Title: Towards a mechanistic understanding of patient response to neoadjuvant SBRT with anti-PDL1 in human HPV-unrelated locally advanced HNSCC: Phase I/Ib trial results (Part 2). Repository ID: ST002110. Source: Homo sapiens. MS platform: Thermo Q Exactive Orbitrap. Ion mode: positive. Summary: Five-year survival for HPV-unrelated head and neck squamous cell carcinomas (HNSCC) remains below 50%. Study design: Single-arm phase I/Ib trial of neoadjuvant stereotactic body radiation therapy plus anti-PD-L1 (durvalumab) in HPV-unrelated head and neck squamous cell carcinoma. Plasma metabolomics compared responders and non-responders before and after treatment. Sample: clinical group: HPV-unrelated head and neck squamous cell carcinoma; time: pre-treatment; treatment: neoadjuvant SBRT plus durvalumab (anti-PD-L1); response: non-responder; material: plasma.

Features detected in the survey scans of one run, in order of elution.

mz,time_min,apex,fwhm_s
188.007,2.27,9.1e3,1
173.941,2.28,2.5e4,14
829.553,2.28,8.2e3,3
131.956,2.29,1.7e4,17
794.604,2.29,1.0e4,3
102.947,2.29,6.3e3,2
84.081,2.31,1.3e5,2
81.045,2.31,9.4e4,1
113.071,2.31,8.3e4,1
95.060,2.31,2.7e4,1
526.291,2.31,1.3e4,4
90.977,2.32,5.1e4,18
106.957,2.32,2.9e4,7
69.045,2.32,2.6e4,9
148.987,2.32,2.6e4,14
86.096,2.32,1.7e4,3
844.489,2.32,1.6e4,11
230.247,2.32,1.5e4,2
304.299,2.32,1.3e4,8
502.291,2.32,1.1e4,3
123.971,2.32,1.1e4,4
794.567,2.32,9.4e3,3
846.501,2.32,9.3e3,2
145.026,2.32,9.0e3,3
144.934,2.32,1.9e4,4
132.003,2.32,1.6e4,36
186.008,2.32,1.6e4,2
143.974,2.32,1.1e4,3
144.923,2.32,1.1e4,3
848.522,2.32,9.3e3,3
145.040,2.34,9.9e3,6
106.950,2.34,8.5e3,3
81.045,2.35,1.5e5,2
113.071,2.35,1.2e5,2
95.060,2.35,4.1e4,2
145.034,2.36,1.5e4,8
75.100,2.36,4.1e3,3
327.983,2.38,1.5e4,2
129.958,2.38,2.1e4,6
111.522,2.38,6.6e3,7
81.045,2.39,1.8e5,1
113.071,2.39,1.5e5,1
84.064,2.39,9.8e4,12
253.227,2.39,1.7e4,2
524.274,2.39,1.4e4,4
166.097,2.39,1.4e4,3
478.292,2.39,1.3e4,2
802.535,2.39,9.9e3,5
107.967,2.39,5.4e3,14
794.604,2.39,9.8e3,5
804.550,2.40,5.2e4,8
502.292,2.40,5.0e4,4
832.582,2.40,2.9e4,7
353.360,2.40,2.1e4,4
836.614,2.40,1.5e4,7
145.023,2.40,8.6e3,2
829.553,2.40,8.0e3,8
217.104,2.40,7.9e3,5
856.579,2.40,5.9e3,11
796.076,2.40,4.9e3,7
781.555,2.41,7.0e4,12
332.331,2.41,1.3e4,6
796.524,2.41,1.0e4,4
786.657,2.41,9.7e3,17
496.338,2.41,9.1e3,9
226.951,2.41,7.3e3,3
236.998,2.41,4.8e3,5
138.906,2.41,7.5e3,6
144.934,2.41,7.0e3,7
81.045,2.42,7.9e4,2
113.071,2.42,5.2e4,2
352.357,2.43,7.8e4,4
327.250,2.43,1.3e4,2
104.107,2.43,1.2e4,3
144.838,2.43,9.7e3,3
74.096,2.44,9.2e4,12
80.948,2.44,8.2e4,31
82.945,2.44,2.7e4,30
88.068,2.44,5.5e3,5
322.295,2.44,5.4e3,2
793.556,2.44,3.9e3,7
111.092,2.44,3.3e3,4
79.990,2.45,6.8e3,8
147.128,2.45,4.1e3,2
65.019,2.45,4.0e3,8
794.566,2.46,9.0e3,12
803.538,2.46,6.5e3,3
144.923,2.46,6.1e3,6
769.590,2.46,3.1e3,3
524.370,2.47,2.6e4,11
795.572,2.47,1.0e4,4
839.512,2.47,4.1e3,17
338.341,2.49,2.4e5,3
478.292,2.49,5.4e4,5
500.274,2.49,1.8e4,5
546.351,2.49,6.7e3,5
158.964,2.49,6.6e3,5
145.030,2.49,4.0e3,7
542.323,2.49,3.4e3,5
102.947,2.49,1.9e3,5
132.034,2.51,4.6e3,4
106.950,2.51,3.0e3,13
145.033,2.52,4.9e3,6
837.617,2.52,7.2e3,9
132.035,2.52,7.1e3,5
130.159,2.52,6.5e3,9
770.061,2.52,6.5e3,4
133.530,2.52,4.6e3,10
144.931,2.52,4.5e3,8
735.571,2.52,4.4e3,4
750.543,2.52,4.1e3,11
145.024,2.52,4.0e3,9
528.308,2.52,3.9e3,3
116.071,2.52,3.8e3,5
140.991,2.52,3.7e3,11
84.044,2.52,1.4e3,3
857.585,2.53,3.2e3,10
497.342,2.53,2.8e3,9
359.239,2.53,2.6e3,2
637.305,2.54,1.5e4,1
104.107,2.54,1.1e4,6
112.896,2.54,3.1e3,3
94.065,2.55,3.9e3,4
745.557,2.55,3.5e3,8
112.021,2.56,2.6e3,7
108.081,2.56,1.9e3,6
407.747,2.57,3.3e3,7
807.067,2.57,4.0e3,4
162.907,2.57,3.4e3,3
746.567,2.57,3.2e3,16
141.103,2.57,2.9e3,7
568.339,2.58,7.1e3,3
768.552,2.58,4.0e3,10
510.355,2.58,2.5e3,10
864.518,2.58,2.3e3,5
812.613,2.59,3.2e4,11
795.068,2.59,5.9e3,7
512.415,2.59,5.8e3,5
744.553,2.59,5.3e3,3
144.838,2.59,4.7e3,9
808.075,2.59,4.7e3,13
504.308,2.59,4.0e3,3
145.127,2.59,4.0e3,7
158.986,2.59,3.7e3,12
797.528,2.59,3.5e3,8
468.308,2.59,3.4e3,3
751.573,2.59,3.0e3,10
771.607,2.59,2.7e3,5
200.070,2.59,2.4e3,6
198.017,2.59,2.1e3,5
761.642,2.59,2.0e3,7
724.526,2.59,1.8e3,5
293.097,2.59,1.6e3,3
366.373,2.59,1.4e3,3
731.605,2.60,1.8e4,10
814.687,2.60,9.3e3,32
556.441,2.60,5.3e3,5
468.389,2.60,5.1e3,3
742.572,2.60,4.9e3,10
689.558,2.60,4.7e3,8
794.060,2.60,4.7e3,12
773.587,2.60,3.9e3,7
112.519,2.60,3.4e3,12
838.628,2.60,3.2e3,19
764.522,2.60,2.7e3,4
745.591,2.60,2.5e3,8
766.536,2.60,2.4e3,3
216.923,2.60,2.2e3,9
151.131,2.60,2.0e3,5
98.961,2.60,1.9e3,6
120.102,2.60,1.3e3,6
380.337,2.61,6.0e3,3
144.935,2.61,3.6e3,8
176.143,2.61,3.1e3,15
336.326,2.61,3.1e3,4
175.954,2.61,2.9e3,33
678.506,2.61,2.5e3,13
367.991,2.61,2.0e3,7
865.526,2.61,1.9e3,5
84.064,2.62,7.2e4,6
81.045,2.62,6.6e4,2
105.953,2.63,1.4e5,3
753.588,2.63,4.1e3,19
385.292,2.63,3.7e3,5
771.571,2.63,2.8e3,4
522.355,2.63,2.1e3,8
226.951,2.63,1.8e3,8
518.323,2.64,1.1e4,5
732.607,2.64,9.2e3,9
789.611,2.64,7.3e3,7
862.510,2.64,4.6e3,3
454.292,2.64,4.1e3,3
760.641,2.64,4.0e3,4
341.266,2.64,4.0e3,5
809.650,2.64,3.8e3,22
793.556,2.64,3.8e3,6
233.110,2.64,3.8e3,10
774.598,2.64,3.5e3,5
336.310,2.64,3.2e3,5
112.021,2.64,2.8e3,7
98.984,2.64,2.7e3,7
822.537,2.64,2.2e3,5
130.050,2.64,2.1e3,16
185.988,2.64,1.9e3,6
216.986,2.64,1.3e3,3
787.665,2.64,7.1e3,28
697.525,2.64,4.4e3,7
140.996,2.64,3.4e3,11
799.668,2.64,2.9e3,6
540.305,2.64,2.7e3,4
876.569,2.64,1.7e3,3
796.076,2.65,4.9e3,4
352.321,2.65,4.4e3,4
106.001,2.65,2.5e3,4
473.344,2.65,2.5e3,4
252.174,2.65,1.6e3,4
324.326,2.66,3.5e5,3
840.516,2.66,3.6e3,10
429.318,2.66,3.5e3,5
519.326,2.66,3.3e3,4
616.176,2.66,3.2e3,7
858.595,2.66,2.9e3,8
834.654,2.66,2.7e3,4
346.308,2.66,2.6e3,2
179.093,2.67,1.9e4,5
807.634,2.67,3.4e3,45
91.006,2.67,3.0e3,18
774.541,2.67,2.8e3,6
228.232,2.67,2.6e3,4
268.263,2.67,2.0e3,5
140.904,2.68,3.0e3,15
98.919,2.68,2.0e3,8
163.001,2.68,1.7e3,3
140.082,2.69,5.3e4,4
179.933,2.70,1.8e3,8
81.045,2.70,7.2e4,2
544.339,2.70,3.1e4,4
110.071,2.70,9.2e3,2
566.321,2.70,8.8e3,3
111.092,2.70,4.5e3,6
84.044,2.70,4.3e3,4
300.289,2.70,3.8e3,2
754.059,2.70,3.0e3,5
129.066,2.70,2.4e3,5
138.102,2.70,1.4e3,5
87.092,2.70,1.2e3,4
140.986,2.71,6.2e3,37
112.519,2.71,3.7e3,3
139.988,2.72,5.1e4,79
568.339,2.72,2.6e4,4
590.321,2.72,6.3e3,3
793.557,2.72,4.6e3,3
839.633,2.72,1.9e3,10
103.955,2.73,1.4e5,3
809.587,2.73,5.5e4,8
181.014,2.73,2.5e4,76
141.983,2.73,1.8e4,66
813.682,2.73,1.8e4,25
207.017,2.73,1.1e4,41
494.323,2.73,9.6e3,5
759.636,2.73,9.6e3,8
156.991,2.73,8.6e3,23
796.620,2.73,7.2e3,9
752.557,2.73,6.4e3,17
782.061,2.73,5.3e3,9
343.285,2.73,5.2e3,3
784.077,2.73,4.8e3,20
172.976,2.73,4.7e3,17
755.539,2.73,4.3e3,9
792.587,2.73,4.1e3,25
799.668,2.73,3.4e3,6
781.053,2.73,3.3e3,5
857.586,2.73,3.1e3,5
224.988,2.73,2.9e3,16
133.033,2.73,2.7e3,4
862.507,2.73,2.5e3,5
256.299,2.73,2.3e3,8
155.154,2.73,2.1e3,6
153.045,2.73,2.1e3,3
810.091,2.73,2.0e3,7
766.537,2.73,2.0e3,3
834.646,2.73,1.7e3,3
185.989,2.73,1.7e3,24
140.082,2.74,2.2e4,3
796.525,2.74,8.5e3,7
820.525,2.74,3.6e3,4
867.543,2.74,2.5e3,10
199.015,2.74,2.2e3,20
707.540,2.74,2.1e3,10
186.981,2.75,1.1e4,49
380.256,2.75,3.7e3,9
112.896,2.75,3.6e3,3
130.086,2.75,1.9e3,14
121.023,2.75,1.9e3,3
142.967,2.75,1.7e3,5
293.097,2.75,1.5e3,6
84.064,2.76,1.1e5,46
111.020,2.76,7.1e4,44
732.553,2.76,3.5e4,24
111.519,2.76,3.1e4,40
675.543,2.76,2.3e4,20
215.983,2.76,1.8e4,39
830.566,2.76,1.3e4,8
794.605,2.76,1.1e4,8
732.607,2.76,9.9e3,9
163.133,2.76,9.3e3,31
768.588,2.76,9.1e3,19
132.035,2.76,7.6e3,13
772.584,2.76,6.3e3,8
90.507,2.76,6.0e3,10
113.017,2.76,5.5e3,27
326.305,2.76,4.9e3,2
570.457,2.76,4.6e3,4
760.641,2.76,4.4e3,13
346.009,2.76,4.2e3,7
209.013,2.76,3.8e3,30
788.669,2.76,3.8e3,18
157.988,2.76,3.6e3,26
783.633,2.76,3.2e3,9
495.327,2.76,3.0e3,7
717.589,2.76,3.0e3,12
727.566,2.76,3.0e3,7
123.941,2.76,2.7e3,2
718.573,2.76,2.7e3,26
614.483,2.76,2.6e3,5
187.071,2.76,2.5e3,27
698.529,2.76,2.5e3,6
774.540,2.76,2.4e3,4
114.016,2.76,2.4e3,3
864.518,2.76,2.3e3,3
822.537,2.76,2.2e3,6
743.068,2.76,2.2e3,6
225.196,2.76,2.1e3,16
400.764,2.76,2.0e3,6
836.666,2.76,1.9e3,5
764.522,2.76,1.9e3,5
333.334,2.76,1.7e3,6
183.020,2.76,1.6e3,9
212.201,2.76,1.4e3,5
223.988,2.76,2.9e4,36
184.985,2.76,2.7e4,44
174.957,2.76,9.7e3,38
476.274,2.76,4.1e3,6
151.131,2.76,3.0e3,6
742.062,2.76,2.8e3,9
858.595,2.76,2.6e3,7
793.052,2.76,2.3e3,7
87.092,2.76,2.2e3,3
178.949,2.76,1.9e3,4
188.978,2.76,1.9e3,16
108.081,2.76,1.8e3,8
116.070,2.76,1.4e3,6
131.533,2.78,4.6e4,43
414.300,2.78,2.2e4,3
454.292,2.78,1.8e4,6
226.012,2.78,1.6e4,41
84.057,2.78,1.4e4,11
729.590,2.78,1.3e4,20
217.979,2.78,1.0e4,36
676.547,2.78,8.7e3,27
757.621,2.78,8.7e3,9
482.404,2.78,7.1e3,4
111.522,2.78,5.8e3,19
355.281,2.78,5.4e3,6
490.290,2.78,4.7e3,4
399.308,2.78,4.5e3,5
706.538,2.78,4.3e3,16
835.664,2.78,4.1e3,8
140.011,2.78,3.9e3,27
125.000,2.78,3.4e3,13
182.022,2.78,3.2e3,32
743.575,2.78,3.0e3,10
377.326,2.78,2.6e3,3
305.303,2.78,2.3e3,19
350.342,2.78,2.2e3,3
522.355,2.78,2.1e3,5
254.248,2.78,2.0e3,2
497.343,2.78,1.9e3,9
182.154,2.78,1.8e3,6
367.991,2.78,1.7e3,4
746.602,2.78,1.7e3,4
116.082,2.78,1.5e3,2
112.018,2.79,3.2e4,41
468.308,2.79,1.7e4,5
79.990,2.79,9.1e3,2
122.924,2.79,7.6e3,2
526.431,2.79,5.9e3,4
208.015,2.79,4.5e3,38
443.334,2.79,4.2e3,4
143.981,2.79,2.9e3,21
754.564,2.79,2.5e3,16
484.436,2.79,2.0e3,3
820.617,2.79,2.0e3,8
214.253,2.79,1.7e3,4
803.539,2.79,1.7e3,3
90.091,2.79,1.6e3,6
742.536,2.79,1.6e3,9
152.047,2.80,3.5e3,14
438.378,2.81,1.1e4,4
337.167,2.81,9.5e3,2
